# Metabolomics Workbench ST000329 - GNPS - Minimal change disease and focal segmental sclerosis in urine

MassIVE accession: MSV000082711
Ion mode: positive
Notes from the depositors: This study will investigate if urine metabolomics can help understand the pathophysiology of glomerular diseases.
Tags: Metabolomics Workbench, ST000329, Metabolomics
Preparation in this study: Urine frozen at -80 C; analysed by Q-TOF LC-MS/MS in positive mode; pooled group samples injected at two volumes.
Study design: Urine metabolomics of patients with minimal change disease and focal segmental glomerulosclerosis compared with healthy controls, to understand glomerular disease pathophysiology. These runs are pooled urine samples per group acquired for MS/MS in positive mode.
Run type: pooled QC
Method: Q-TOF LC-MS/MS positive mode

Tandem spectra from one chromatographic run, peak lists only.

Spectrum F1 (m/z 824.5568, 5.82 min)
(824.5571) 1.00, (765.4792) 0.40, (162.9582) 0.23, (86.0950) 0.13, (184.0740) 0.12, (641.4765) 0.04, (766.2803) 0.03, (642.9947) 0.03, (765.6578) 0.03, (766.7567) 0.02, (557.9456) 0.02, (267.2128) 0.02, (163.0048) 0.02, (656.4135) 0.02, (356.1554) 0.02, (436.4909) 0.02, (419.4039) 0.02, (727.5214) 0.02

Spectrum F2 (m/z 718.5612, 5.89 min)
(184.0712) 1.00, (577.5156) 0.55, (86.0967) 0.07, (577.6328) 0.05, (184.1648) 0.04

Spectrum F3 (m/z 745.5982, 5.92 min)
(184.0726) 1.00, (604.5380) 0.81, (498.9330) 0.19, (745.6052) 0.16, (603.5374) 0.06, (363.8680) 0.04, (604.7515) 0.04

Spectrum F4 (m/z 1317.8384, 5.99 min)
(994.6207) 1.00, (467.4807) 0.47, (996.6463) 0.47, (937.5489) 0.42, (141.0684) 0.37, (993.6354) 0.32, (666.8240) 0.27, (203.1028) 0.26, (994.7006) 0.23, (500.0295) 0.23, (995.6106) 0.23, (576.3526) 0.22, (994.0753) 0.22, (812.8594) 0.20, (1054.6631) 0.20, (170.0557) 0.20, (201.1560) 0.19, (597.0056) 0.19

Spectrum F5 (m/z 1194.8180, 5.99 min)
(1194.8153) 1.00, (731.4066) 0.11, (841.4022) 0.09, (897.5009) 0.07, (785.3586) 0.07, (619.2905) 0.07, (953.5638) 0.06, (843.5607) 0.05, (375.0799) 0.04, (917.4436) 0.04, (729.2817) 0.04, (896.4442) 0.04, (899.5955) 0.04, (1183.6681) 0.03, (732.5881) 0.03, (619.3380) 0.03, (176.9776) 0.03, (345.1283) 0.03

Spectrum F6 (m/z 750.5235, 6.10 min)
(88.0764) 1.00, (663.4614) 0.23, (607.3837) 0.21, (750.5176) 0.10, (551.3262) 0.05, (664.4623) 0.05, (383.1399) 0.05, (45.0438) 0.05, (663.5779) 0.05, (88.0519) 0.04, (187.1385) 0.04

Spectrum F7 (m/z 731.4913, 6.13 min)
(69.0455) 1.00, (184.0747) 0.18, (607.3789) 0.05

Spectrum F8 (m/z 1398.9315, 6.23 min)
(1157.6614) 1.00, (991.5769) 0.71, (1045.5388) 0.65, (1047.6277) 0.43, (807.6197) 0.26, (1101.5923) 0.23, (989.4731) 0.19, (1103.6959) 0.18, (196.9104) 0.17, (1101.6672) 0.15, (879.4525) 0.15, (471.2472) 0.14, (619.8868) 0.13, (57.8962) 0.12, (1158.6637) 0.12, (808.5721) 0.12, (569.9264) 0.12, (741.0797) 0.11

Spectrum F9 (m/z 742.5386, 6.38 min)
(742.5378) 1.00, (164.0075) 0.81, (699.4889) 0.31, (601.5118) 0.25, (579.5348) 0.12, (120.9630) 0.11, (184.0674) 0.07, (95.0919) 0.05, (472.2852) 0.04

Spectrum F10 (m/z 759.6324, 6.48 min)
(184.0739) 1.00, (185.0790) 0.12, (60.0784) 0.06, (98.9877) 0.05, (184.1649) 0.04

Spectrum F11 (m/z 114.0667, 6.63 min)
(44.0511) 1.00, (43.0563) 0.14, (43.0693) 0.06, (59.1534) 0.06, (44.0822) 0.05, (43.6736) 0.05, (63.6677) 0.05

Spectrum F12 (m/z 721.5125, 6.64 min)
(59.0624) 1.00, (580.5355) 0.75, (253.2531) 0.25, (59.0888) 0.16, (663.4713) 0.13, (284.2967) 0.11, (579.5382) 0.09, (607.3912) 0.09, (527.2290) 0.08, (87.0390) 0.08, (186.0475) 0.07, (217.1810) 0.07, (175.8863) 0.07, (588.5709) 0.07, (349.1555) 0.07, (41.9485) 0.07, (664.3177) 0.06, (184.0786) 0.06

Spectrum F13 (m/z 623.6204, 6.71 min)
(59.0593) 1.00, (59.0830) 0.13, (276.8907) 0.13, (308.9809) 0.08, (534.4012) 0.07, (483.0604) 0.05

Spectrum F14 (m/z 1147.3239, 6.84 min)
(371.1031) 1.00, (355.0712) 0.87, (445.1159) 0.79, (429.0840) 0.71, (446.1175) 0.60, (503.1017) 0.53, (430.0697) 0.25, (355.1658) 0.20, (221.0815) 0.20, (372.1033) 0.18, (1147.3306) 0.18, (652.1400) 0.16, (429.1443) 0.15, (224.0640) 0.14, (519.1495) 0.12, (147.0679) 0.11, (503.1663) 0.10, (356.0712) 0.09

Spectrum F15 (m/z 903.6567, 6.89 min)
(835.6637) 1.00, (836.6635) 0.16, (601.4067) 0.10, (776.6017) 0.10, (834.6029) 0.07, (835.8760) 0.05, (778.5880) 0.04, (184.0662) 0.04

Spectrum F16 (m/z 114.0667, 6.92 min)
(44.0503) 1.00, (43.0265) 0.31, (43.0434) 0.13, (67.0630) 0.08

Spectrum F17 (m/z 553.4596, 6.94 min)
(553.4630) 1.00, (107.0648) 0.22, (253.2943) 0.10, (246.7943) 0.08, (439.8818) 0.08, (237.3006) 0.07, (173.9037) 0.07, (539.8991) 0.06, (224.7639) 0.06, (198.9811) 0.06, (114.1393) 0.06, (523.6595) 0.06, (323.8185) 0.06, (316.9198) 0.06, (151.0468) 0.06, (485.3848) 0.06, (286.2835) 0.06, (407.0499) 0.06

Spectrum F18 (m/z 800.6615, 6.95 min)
(184.0701) 1.00, (602.5994) 0.19, (620.4650) 0.09, (266.2702) 0.09, (177.0396) 0.08, (185.0812) 0.08, (603.9323) 0.05, (483.7032) 0.05, (381.3093) 0.05

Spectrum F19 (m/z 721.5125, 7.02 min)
(59.0611) 1.00, (580.5518) 0.18, (458.5320) 0.09, (580.6214) 0.06, (100.0951) 0.05, (693.7919) 0.05, (680.6592) 0.05

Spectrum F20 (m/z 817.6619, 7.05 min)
(184.0710) 1.00, (186.0810) 0.22, (654.6395) 0.13, (520.4310) 0.12, (185.0758) 0.11, (632.5533) 0.10, (667.2318) 0.07, (86.0912) 0.06, (633.6008) 0.05, (269.3199) 0.05, (175.1481) 0.05, (676.8067) 0.05, (251.2153) 0.04, (72.0800) 0.04, (338.0923) 0.04, (766.5645) 0.04, (600.9830) 0.04, (682.1922) 0.04

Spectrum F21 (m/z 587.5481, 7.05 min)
(587.5457) 1.00, (109.0480) 0.19, (85.1119) 0.16, (545.5256) 0.09, (347.2791) 0.08, (512.8368) 0.08, (116.0744) 0.07, (568.2192) 0.07, (254.2372) 0.06, (237.1237) 0.06, (402.8984) 0.06, (427.2646) 0.05, (379.4124) 0.05, (457.6635) 0.05, (116.0334) 0.05, (509.1439) 0.05, (456.4924) 0.05, (462.4766) 0.05

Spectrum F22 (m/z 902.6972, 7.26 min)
(184.0706) 1.00, (835.6496) 0.16, (603.7562) 0.14, (329.0911) 0.09, (553.3193) 0.07, (868.5978) 0.07, (631.9444) 0.06, (184.2341) 0.06, (600.9136) 0.06, (360.3752) 0.05, (241.2371) 0.05, (362.9315) 0.05, (381.9306) 0.05, (889.8333) 0.05, (786.1076) 0.05, (181.9799) 0.05, (681.2594) 0.05, (243.8135) 0.05

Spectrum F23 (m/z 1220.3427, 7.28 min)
(371.0987) 1.00, (445.1187) 0.61, (355.0661) 0.39, (503.0995) 0.34, (429.1044) 0.29, (223.0643) 0.17, (281.0541) 0.16, (145.0636) 0.12, (147.0433) 0.11, (295.0893) 0.10, (341.0141) 0.08, (537.6617) 0.08, (372.0987) 0.08, (1185.2811) 0.06, (446.1082) 0.06, (371.2060) 0.06, (223.1050) 0.05, (281.0994) 0.05

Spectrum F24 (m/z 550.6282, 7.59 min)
(550.6263) 1.00, (546.3650) 0.05, (302.7219) 0.03, (189.0683) 0.03, (95.0933) 0.03, (216.1502) 0.03, (186.8396) 0.02, (541.3674) 0.02, (135.0762) 0.02, (165.1814) 0.02, (516.5850) 0.02, (393.0879) 0.02, (137.0186) 0.02, (487.5885) 0.02, (173.7980) 0.02, (244.0734) 0.02, (327.2903) 0.02, (456.3816) 0.02

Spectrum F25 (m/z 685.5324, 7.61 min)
(685.5402) 1.00, (403.2676) 0.10, (603.5260) 0.07, (577.5609) 0.05, (45.0427) 0.05, (643.2885) 0.05, (343.0184) 0.05, (381.3009) 0.03, (136.1259) 0.03, (625.4763) 0.03, (452.6702) 0.03, (351.8119) 0.03, (679.9232) 0.02, (94.9198) 0.02, (461.3474) 0.02, (174.8213) 0.02, (477.8555) 0.02, (318.1573) 0.02

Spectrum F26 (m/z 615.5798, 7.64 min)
(615.5838) 1.00, (196.0972) 0.11, (517.9980) 0.09, (95.0855) 0.07, (343.0970) 0.07, (191.1833) 0.05, (95.1275) 0.04, (575.6266) 0.04, (192.0659) 0.04, (399.2614) 0.04, (430.9312) 0.03, (273.7507) 0.03, (374.8794) 0.03, (257.0387) 0.03, (492.3062) 0.03, (259.2907) 0.03, (486.9182) 0.03, (419.1215) 0.03

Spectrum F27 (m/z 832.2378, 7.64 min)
(355.0694) 1.00, (356.0674) 0.40, (281.0454) 0.38, (429.0968) 0.32, (369.1185) 0.24, (832.2280) 0.18, (823.6239) 0.15, (814.5706) 0.11, (221.0828) 0.11, (281.0936) 0.11, (632.6065) 0.11, (694.4097) 0.11, (415.0518) 0.10, (813.7229) 0.10, (544.4861) 0.10, (291.8808) 0.08, (333.3457) 0.08, (355.4190) 0.08

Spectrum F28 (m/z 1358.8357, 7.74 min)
(711.3727) 1.00, (709.4185) 0.33, (99.9942) 0.24, (710.3655) 0.20, (815.6585) 0.19, (55.9503) 0.19, (551.5288) 0.16, (489.2517) 0.16, (898.0935) 0.16, (991.8997) 0.16, (351.2091) 0.16, (299.3283) 0.16, (727.0288) 0.16, (712.4112) 0.15, (467.9691) 0.15, (217.9432) 0.15, (709.5991) 0.15, (760.3282) 0.15

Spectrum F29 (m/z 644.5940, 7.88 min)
(644.5967) 1.00, (512.4611) 0.16, (513.1694) 0.13, (407.0732) 0.11, (368.3023) 0.10, (412.3636) 0.09, (453.1116) 0.09, (390.7971) 0.09, (589.6448) 0.09, (321.0583) 0.09, (320.9658) 0.09, (303.2710) 0.08, (344.3103) 0.08, (595.5317) 0.08, (233.7922) 0.08, (602.2803) 0.07, (446.4561) 0.07, (347.3976) 0.07

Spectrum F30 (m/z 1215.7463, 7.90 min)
(1003.1962) 1.00, (334.3845) 0.28, (895.9597) 0.24, (808.0576) 0.23, (274.3112) 0.23, (135.9243) 0.22, (66.9728) 0.22, (182.7788) 0.21, (818.3994) 0.20, (859.1345) 0.18, (907.8969) 0.17, (275.9615) 0.17, (1196.6636) 0.16, (1082.7314) 0.16, (789.0231) 0.16, (860.5359) 0.16, (423.8028) 0.16, (565.5555) 0.16

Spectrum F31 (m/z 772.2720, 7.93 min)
(369.1119) 1.00, (295.1024) 0.74, (443.1525) 0.23, (207.0282) 0.20, (221.0796) 0.19, (355.0698) 0.17, (221.1495) 0.15, (440.8110) 0.15, (227.9500) 0.14, (144.1309) 0.14, (288.9389) 0.12, (369.1722) 0.11, (227.9947) 0.10, (567.1141) 0.10, (712.3712) 0.09, (676.3646) 0.09, (74.9889) 0.09, (203.1353) 0.09

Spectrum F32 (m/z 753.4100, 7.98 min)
(712.3843) 1.00, (189.0439) 0.50, (711.3760) 0.33, (339.1624) 0.19, (712.4819) 0.19, (316.2859) 0.13, (714.2947) 0.12, (711.4659) 0.11, (709.3793) 0.10, (194.1892) 0.09, (315.0943) 0.08, (655.6104) 0.07, (641.8596) 0.07, (709.9055) 0.07, (522.1882) 0.07, (712.9252) 0.07, (298.8704) 0.07, (518.2177) 0.07

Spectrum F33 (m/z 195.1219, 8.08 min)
(92.9285) 1.00, (45.0342) 0.95, (74.0421) 0.41, (116.9696) 0.23, (72.9932) 0.20, (74.0755) 0.17, (92.9708) 0.15, (99.0380) 0.11, (51.8937) 0.11, (136.9250) 0.10, (114.9694) 0.10, (116.9984) 0.10, (134.8226) 0.10, (180.0786) 0.10

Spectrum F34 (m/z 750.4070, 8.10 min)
(709.3777) 1.00, (729.0474) 0.10, (710.3775) 0.10, (413.2647) 0.08, (663.4618) 0.07, (709.5704) 0.05, (295.2654) 0.05, (668.9902) 0.04

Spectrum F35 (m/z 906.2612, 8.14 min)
(429.0806) 1.00, (355.0654) 0.81, (906.2518) 0.52, (281.0398) 0.52, (341.0146) 0.29, (117.0902) 0.25, (221.0776) 0.24, (774.7136) 0.19, (355.3112) 0.18, (564.0662) 0.14, (492.8044) 0.13, (804.6880) 0.12, (531.6561) 0.09, (503.0963) 0.08, (295.1863) 0.08, (526.8847) 0.08, (211.9562) 0.08, (595.6860) 0.08

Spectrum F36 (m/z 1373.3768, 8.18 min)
(355.0638) 1.00, (371.1010) 0.64, (357.0660) 0.51, (447.1157) 0.39, (505.1022) 0.39, (504.1164) 0.30, (446.0975) 0.29, (503.1003) 0.24, (448.1382) 0.24, (373.0951) 0.23, (519.1285) 0.23, (221.0796) 0.22, (359.0679) 0.21, (444.4719) 0.20, (430.0822) 0.19, (1006.9377) 0.19, (429.0836) 0.18, (449.1052) 0.17

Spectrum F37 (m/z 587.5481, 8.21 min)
(587.5498) 1.00, (308.3051) 0.14, (315.2751) 0.13, (79.9584) 0.06, (538.6299) 0.05, (79.9838) 0.04, (141.9008) 0.04, (354.7805) 0.04, (191.8029) 0.04, (231.8372) 0.04, (232.0472) 0.04, (434.9555) 0.03, (355.3975) 0.03, (68.9236) 0.03, (140.9263) 0.03, (396.0226) 0.03, (312.2935) 0.03, (319.3474) 0.03

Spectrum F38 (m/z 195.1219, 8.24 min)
(116.9674) 1.00, (57.0687) 0.92, (45.0316) 0.61, (173.1246) 0.31, (117.0041) 0.26, (41.0366) 0.19, (88.9397) 0.10, (41.0675) 0.10, (128.0498) 0.09, (117.0978) 0.09, (55.9032) 0.09, (99.9202) 0.09

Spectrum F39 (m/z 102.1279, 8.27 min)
(41.0352) 1.00, (67.7410) 0.35, (82.1040) 0.29, (79.6349) 0.29

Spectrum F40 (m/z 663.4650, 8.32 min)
(551.3293) 1.00, (607.3866) 0.66, (495.2659) 0.45, (180.0402) 0.20, (553.1204) 0.11, (509.3512) 0.10, (597.2008) 0.08, (208.1848) 0.08, (554.6378) 0.07, (589.3376) 0.07, (644.5836) 0.07, (570.5951) 0.07, (496.3032) 0.07, (650.2833) 0.07, (115.0735) 0.06, (552.9851) 0.06, (335.2570) 0.06, (397.7166) 0.06

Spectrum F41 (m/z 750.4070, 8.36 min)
(709.3706) 1.00, (694.2551) 0.15, (740.4037) 0.07, (568.9183) 0.07, (490.8031) 0.07, (539.4495) 0.06, (88.0761) 0.06, (709.5844) 0.06, (325.0909) 0.05, (188.8713) 0.05, (540.0180) 0.05, (700.2489) 0.05, (734.4996) 0.05, (511.7770) 0.05, (527.1343) 0.05, (570.4698) 0.05, (314.0320) 0.05, (65.0315) 0.05

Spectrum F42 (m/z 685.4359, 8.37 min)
(685.4420) 1.00, (226.9507) 0.41, (205.0968) 0.22, (158.8526) 0.14, (242.2618) 0.11, (343.2664) 0.11, (617.9706) 0.10, (353.1488) 0.10, (549.8064) 0.10, (469.1309) 0.10, (389.1936) 0.09, (516.5179) 0.09, (302.1550) 0.09, (458.2854) 0.09, (108.9577) 0.09, (132.1614) 0.08, (469.6935) 0.08, (487.5503) 0.08

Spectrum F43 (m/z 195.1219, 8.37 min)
(108.0487) 1.00, (116.9849) 0.39, (45.0278) 0.31, (111.0691) 0.23, (116.9648) 0.22, (139.0871) 0.21, (108.1450) 0.16, (43.0506) 0.15, (108.0978) 0.10, (112.0437) 0.09

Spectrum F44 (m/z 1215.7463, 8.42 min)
(1079.6201) 1.00, (225.2727) 0.30, (606.2502) 0.25, (962.4869) 0.15, (449.7431) 0.14, (436.7174) 0.14, (993.9077) 0.13, (303.8555) 0.13, (302.9050) 0.13, (994.1974) 0.13, (414.3841) 0.13, (287.1303) 0.13, (736.6370) 0.12, (820.0457) 0.12, (698.4896) 0.12, (733.7478) 0.12, (79.1133) 0.12, (145.1518) 0.12

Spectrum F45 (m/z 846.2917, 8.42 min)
(295.1068) 1.00, (221.0856) 0.83, (147.0675) 0.76, (369.1249) 0.54, (207.0300) 0.37, (245.2950) 0.24, (281.0556) 0.20, (805.0117) 0.20, (222.0801) 0.19, (226.1097) 0.18, (149.0397) 0.17, (414.8754) 0.15, (296.1060) 0.13, (370.9751) 0.13, (355.0728) 0.12, (221.1301) 0.11, (619.7594) 0.11, (389.1149) 0.10

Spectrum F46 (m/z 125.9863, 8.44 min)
(84.9561) 1.00, (78.0330) 0.39, (40.9700) 0.17, (78.0556) 0.12, (108.0310) 0.10, (96.9170) 0.10, (112.9945) 0.10, (71.9070) 0.10, (91.9163) 0.09

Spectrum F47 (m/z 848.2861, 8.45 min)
(207.0281) 1.00, (295.1130) 0.77, (297.0946) 0.77, (221.0776) 0.76, (838.8318) 0.42, (222.0839) 0.40, (508.7947) 0.24, (369.1275) 0.23, (149.0561) 0.23, (221.1337) 0.21, (636.7447) 0.20, (223.0973) 0.19, (370.1258) 0.17, (370.1668) 0.17, (281.0500) 0.15, (222.1232) 0.13, (98.9864) 0.13, (832.6912) 0.13

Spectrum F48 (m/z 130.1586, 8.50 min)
(57.0686) 1.00, (59.0563) 0.34, (57.0482) 0.32, (43.0187) 0.26, (41.0375) 0.24, (101.8994) 0.18, (59.0752) 0.15, (75.0882) 0.13, (92.0265) 0.12, (116.0434) 0.12, (50.9295) 0.12, (69.9805) 0.12

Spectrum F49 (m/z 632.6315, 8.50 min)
(264.2641) 1.00, (282.2719) 0.62, (159.1311) 0.44, (448.5124) 0.44, (423.4684) 0.37, (269.0740) 0.33, (632.6307) 0.31, (497.2096) 0.23, (178.9700) 0.22, (441.3621) 0.22, (159.1922) 0.20, (496.9507) 0.20, (271.2803) 0.19, (529.0083) 0.19, (552.1765) 0.18, (377.3286) 0.18, (400.4938) 0.18, (421.0280) 0.17

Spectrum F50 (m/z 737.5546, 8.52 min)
(737.5505) 1.00, (413.2539) 0.12, (307.7013) 0.05, (219.1245) 0.04, (350.9045) 0.04, (200.0440) 0.04, (483.7973) 0.04, (678.3077) 0.03, (240.7553) 0.03, (524.4214) 0.03, (308.2466) 0.03, (586.3741) 0.03, (556.5485) 0.03, (368.6989) 0.03, (275.7683) 0.03, (61.0323) 0.03, (270.6979) 0.03, (619.8004) 0.03

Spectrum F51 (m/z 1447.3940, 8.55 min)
(356.0669) 1.00, (447.1336) 0.96, (431.0793) 0.61, (372.0957) 0.50, (617.5476) 0.50, (429.0923) 0.47, (445.1216) 0.44, (221.0845) 0.43, (373.0934) 0.39, (222.0871) 0.39, (281.0470) 0.37, (169.0593) 0.34, (371.1025) 0.33, (225.0597) 0.33, (355.0702) 0.33, (818.1865) 0.30, (597.1526) 0.29, (283.0464) 0.27

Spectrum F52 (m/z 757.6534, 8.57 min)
(59.0603) 1.00, (184.0679) 0.15, (443.8483) 0.09, (234.1694) 0.08, (467.4314) 0.05, (341.0173) 0.05, (83.9129) 0.04, (627.7922) 0.04, (703.4312) 0.04, (91.9054) 0.04

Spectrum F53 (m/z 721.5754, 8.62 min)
(721.5753) 1.00, (397.2745) 0.58, (347.2878) 0.06, (397.4002) 0.05, (59.0601) 0.03, (295.2353) 0.02, (354.8180) 0.02

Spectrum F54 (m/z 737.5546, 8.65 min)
(737.5515) 1.00, (603.2116) 0.13, (82.0936) 0.08, (413.2381) 0.07, (492.8407) 0.06, (137.9691) 0.06, (442.6674) 0.05, (535.5819) 0.05, (645.0198) 0.05, (74.0915) 0.05, (336.6991) 0.05, (159.9178) 0.05, (520.7457) 0.05, (330.6657) 0.05, (582.5653) 0.05, (494.8448) 0.05, (376.0587) 0.05, (334.0587) 0.05

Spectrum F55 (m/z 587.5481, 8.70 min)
(587.5471) 1.00, (90.9772) 0.19, (249.1100) 0.08, (87.9730) 0.07, (529.0751) 0.07, (488.9976) 0.06, (413.6591) 0.06, (388.2245) 0.06, (314.8146) 0.05, (141.0086) 0.05, (292.1448) 0.05, (492.1527) 0.05, (233.9942) 0.05, (446.2168) 0.05, (115.9698) 0.05, (270.7076) 0.05, (370.3000) 0.05, (383.8746) 0.05

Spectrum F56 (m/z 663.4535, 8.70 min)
(495.2607) 1.00, (551.3170) 0.99, (663.4590) 0.52, (327.0738) 0.32, (607.3779) 0.26, (369.2242) 0.20, (503.0827) 0.20, (383.1328) 0.19, (225.2811) 0.19, (372.0490) 0.18, (85.0478) 0.16, (286.1463) 0.15, (110.8431) 0.14, (95.9980) 0.14, (171.9855) 0.14, (593.9200) 0.14, (612.3320) 0.14, (546.4579) 0.13

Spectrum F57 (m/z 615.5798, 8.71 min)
(615.5728) 1.00, (221.1359) 0.28, (128.9066) 0.12, (598.7934) 0.08, (221.1785) 0.07, (353.6781) 0.06, (345.3448) 0.05, (199.1841) 0.05, (358.9004) 0.05, (244.7382) 0.05, (360.2058) 0.05, (250.8789) 0.05, (330.9388) 0.05, (454.5061) 0.05, (572.2137) 0.05, (61.9019) 0.05, (583.3978) 0.05, (265.2256) 0.04

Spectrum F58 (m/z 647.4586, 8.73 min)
(647.4609) 1.00, (441.2857) 0.13, (60.0832) 0.10, (309.3198) 0.08, (89.0714) 0.05, (347.1757) 0.04, (277.9270) 0.03, (314.6739) 0.03, (569.8809) 0.03, (497.0721) 0.03, (309.3869) 0.03, (508.0558) 0.03, (409.3478) 0.03, (456.5177) 0.03, (48.0009) 0.03, (405.2440) 0.03, (293.2701) 0.03, (194.9854) 0.03

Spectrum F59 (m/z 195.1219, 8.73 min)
(114.9466) 1.00, (43.0546) 0.76, (109.0727) 0.57, (84.0788) 0.52, (116.9673) 0.45, (88.9421) 0.28, (116.9908) 0.23, (114.9774) 0.22, (72.0430) 0.18, (117.0289) 0.17, (155.9459) 0.17

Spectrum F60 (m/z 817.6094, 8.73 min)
(817.6142) 1.00, (153.9114) 0.22, (400.4708) 0.07, (232.9411) 0.06, (62.0661) 0.05, (430.8593) 0.05, (226.2559) 0.05, (646.8878) 0.04, (68.0395) 0.04, (508.2759) 0.04, (296.0942) 0.04, (156.1837) 0.04, (734.9315) 0.04, (184.0911) 0.04, (256.9833) 0.04, (264.9668) 0.04, (460.3174) 0.04, (336.2044) 0.04

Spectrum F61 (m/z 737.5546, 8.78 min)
(737.5481) 1.00, (351.2981) 0.13, (191.9288) 0.12, (663.5410) 0.09, (218.8437) 0.06, (378.7033) 0.06, (557.2933) 0.05, (191.9547) 0.05, (460.2179) 0.05, (660.7333) 0.05, (511.1540) 0.05, (407.9418) 0.05, (125.0803) 0.05, (479.7592) 0.05, (622.3046) 0.05, (502.7731) 0.04, (329.9974) 0.04, (688.6381) 0.04

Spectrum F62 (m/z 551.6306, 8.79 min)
(551.6311) 1.00, (199.1113) 0.12, (199.1414) 0.09, (282.2725) 0.08, (533.2548) 0.05, (366.1330) 0.05, (344.2775) 0.05, (458.7993) 0.05, (472.8731) 0.04, (428.6884) 0.04, (482.3217) 0.04, (176.0541) 0.04, (388.0495) 0.04, (226.8958) 0.04, (483.2978) 0.04, (429.3784) 0.04

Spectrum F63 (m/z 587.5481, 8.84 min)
(569.5385) 1.00, (246.9561) 0.69, (343.1296) 0.56, (336.6891) 0.48, (133.0818) 0.34, (486.0172) 0.32, (318.8860) 0.32, (350.6907) 0.31, (203.1434) 0.30, (407.7570) 0.30, (552.2758) 0.28, (319.3364) 0.28, (431.3453) 0.28, (493.7726) 0.28, (340.8175) 0.28, (542.3838) 0.28, (241.1743) 0.27, (126.8923) 0.27

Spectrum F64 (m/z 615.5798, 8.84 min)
(615.5861) 1.00, (539.3154) 0.23, (352.8987) 0.22, (342.8624) 0.11, (391.7477) 0.10, (505.3531) 0.09, (591.6302) 0.08, (59.0567) 0.07, (342.9179) 0.06, (539.3947) 0.06, (391.8167) 0.06, (314.7757) 0.06, (596.8917) 0.05, (482.7302) 0.05, (578.3727) 0.05, (424.2761) 0.05, (218.0659) 0.05, (442.1988) 0.05

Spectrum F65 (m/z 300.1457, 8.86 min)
(93.0551) 1.00, (45.0317) 0.89, (147.0277) 0.67, (59.0666) 0.61, (106.0617) 0.57, (270.0937) 0.33, (264.1024) 0.33, (147.0612) 0.32, (283.1636) 0.25, (236.0938) 0.23, (162.1085) 0.18, (247.1819) 0.18, (93.0986) 0.18, (71.0672) 0.17, (102.9113) 0.15, (181.8484) 0.15, (280.9130) 0.14, (79.9030) 0.14

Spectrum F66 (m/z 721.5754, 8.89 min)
(721.5699) 1.00, (397.2725) 0.54, (59.0605) 0.16, (398.2696) 0.13, (580.5193) 0.05, (397.4419) 0.05, (347.2874) 0.04, (398.4277) 0.03, (647.0361) 0.03, (473.3989) 0.03, (488.2122) 0.02, (398.0191) 0.02, (245.8358) 0.02, (399.2188) 0.02

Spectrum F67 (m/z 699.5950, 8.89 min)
(105.0003) 1.00, (71.0882) 0.48, (482.4190) 0.43, (684.3939) 0.41, (113.1307) 0.36, (85.1004) 0.32, (177.1145) 0.29, (123.0073) 0.27, (429.2839) 0.22, (666.6444) 0.21, (77.0103) 0.20, (57.0716) 0.18, (123.0398) 0.14, (97.1060) 0.13, (113.1555) 0.12, (513.5602) 0.11, (105.0977) 0.11, (89.0215) 0.11

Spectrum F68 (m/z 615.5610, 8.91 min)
(615.5638) 1.00, (236.9576) 0.18, (585.3377) 0.11, (462.4691) 0.10, (119.0332) 0.06, (562.4323) 0.06, (358.0994) 0.05, (250.2779) 0.05, (362.7888) 0.05, (210.8374) 0.05, (456.0260) 0.05, (473.4985) 0.05, (579.3399) 0.05, (355.1280) 0.05, (356.9210) 0.05

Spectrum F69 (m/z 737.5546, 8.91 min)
(737.5623) 1.00, (411.7560) 0.41, (279.2037) 0.09, (302.7323) 0.09, (508.9364) 0.07, (678.4886) 0.07, (277.7576) 0.07, (670.0580) 0.06, (316.0510) 0.05, (203.0126) 0.05, (236.1608) 0.05, (362.7341) 0.05, (499.4332) 0.05, (492.3567) 0.05, (230.8678) 0.05, (50.9012) 0.05, (606.6992) 0.05, (174.8227) 0.04

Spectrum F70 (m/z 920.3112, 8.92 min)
(221.0817) 1.00, (369.1122) 0.48, (221.1336) 0.22, (281.0348) 0.20, (295.1022) 0.20, (656.8286) 0.16, (552.2365) 0.13, (326.3040) 0.07, (370.3733) 0.07, (649.5072) 0.07, (460.8234) 0.07, (296.1784) 0.07, (120.8387) 0.06, (656.8914) 0.06, (361.0736) 0.06, (586.6345) 0.06, (449.5358) 0.06, (377.4421) 0.06

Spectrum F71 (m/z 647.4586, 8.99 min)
(647.4578) 1.00, (89.0593) 0.20, (441.2794) 0.16, (396.3425) 0.12, (251.8313) 0.10, (298.6999) 0.07, (503.5979) 0.06, (527.3982) 0.06, (637.6602) 0.06, (423.9688) 0.05, (504.9194) 0.05, (611.7709) 0.05, (644.8878) 0.05, (305.2473) 0.05, (57.0765) 0.04, (59.0560) 0.04, (258.2920) 0.04, (485.9026) 0.04

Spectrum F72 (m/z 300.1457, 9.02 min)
(106.0673) 1.00, (198.1711) 0.23, (252.0733) 0.18, (234.0820) 0.13, (219.1579) 0.10, (243.0070) 0.10, (262.7980) 0.07, (208.0766) 0.07, (68.0014) 0.07, (139.0503) 0.07, (186.2115) 0.07, (106.1207) 0.06, (88.9340) 0.06, (220.1540) 0.06

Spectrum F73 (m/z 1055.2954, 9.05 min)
(355.0710) 1.00, (281.0457) 0.96, (356.0676) 0.71, (503.1188) 0.70, (429.0865) 0.45, (504.1015) 0.35, (505.0804) 0.32, (295.1157) 0.32, (369.1081) 0.26, (149.0556) 0.25, (1055.2883) 0.22, (341.0097) 0.20, (216.9175) 0.20, (916.3022) 0.19, (369.1709) 0.15, (207.0309) 0.15, (370.1046) 0.15, (488.8505) 0.14

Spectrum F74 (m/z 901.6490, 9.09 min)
(901.6381) 1.00, (541.7714) 0.13, (756.5315) 0.08, (464.3063) 0.06, (898.5240) 0.06, (187.8775) 0.05, (378.8044) 0.05, (704.6041) 0.05, (868.9308) 0.05, (866.7514) 0.05, (569.0045) 0.05, (601.5173) 0.04, (797.7438) 0.04, (607.1803) 0.04, (686.8767) 0.04, (771.1508) 0.04, (592.4883) 0.04, (209.7703) 0.04
